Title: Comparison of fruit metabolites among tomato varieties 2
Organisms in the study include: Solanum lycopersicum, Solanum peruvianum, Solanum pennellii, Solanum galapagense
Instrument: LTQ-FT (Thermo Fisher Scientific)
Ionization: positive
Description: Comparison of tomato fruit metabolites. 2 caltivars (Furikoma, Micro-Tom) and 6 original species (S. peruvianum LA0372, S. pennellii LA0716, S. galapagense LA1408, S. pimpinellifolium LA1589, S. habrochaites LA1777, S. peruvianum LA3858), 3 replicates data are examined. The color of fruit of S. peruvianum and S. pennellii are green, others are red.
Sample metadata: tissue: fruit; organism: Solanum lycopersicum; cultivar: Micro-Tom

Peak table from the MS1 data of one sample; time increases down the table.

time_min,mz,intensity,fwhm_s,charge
2.78,267.952,6.5e4,11,-
2.78,311.002,6.1e4,42,-
2.78,376.040,5.5e4,36,-
2.78,570.328,3.9e4,38,2
2.78,540.614,3.1e4,8,3
2.78,553.264,3.1e4,31,3
2.78,819.421,2.9e4,22,-
2.78,834.416,2.7e4,8,2
2.78,269.948,2.4e4,17,-
2.78,415.200,2.0e4,33,-
2.78,609.242,1.9e4,30,-
2.78,313.993,1.8e4,6,-
2.78,1103.710,1.7e4,14,-
2.78,380.034,1.5e4,9,-
2.78,1361.772,1.3e4,23,-
2.78,1139.661,1.3e4,31,1
2.78,558.588,1.1e4,39,3
2.78,609.224,8.4e3,13,-
2.78,376.034,8.2e3,25,-
2.78,810.847,8.1e3,22,-
2.78,1217.511,7.2e3,13,-
2.78,811.887,6.8e3,14,-
2.78,380.027,5.6e3,11,-
2.80,1495.805,7.0e3,13,-
2.91,1115.570,8.5e3,6,-
2.91,818.397,5.8e3,16,2
2.91,235.186,3.3e3,11,-
2.91,607.255,3.0e3,11,-
2.93,236.184,3.5e4,38,-
2.93,376.035,8.1e3,19,-
2.93,570.818,5.4e3,6,-
2.96,309.005,5.1e4,36,-
2.96,267.951,5.0e4,36,-
2.96,570.316,3.9e3,41,-
2.98,307.991,5.7e3,92,-
2.98,553.586,5.4e3,9,-
2.98,610.245,4.9e3,28,-
2.98,1102.666,4.9e3,25,-
3.01,1218.573,1.4e4,27,-
3.01,830.397,9.8e3,39,-
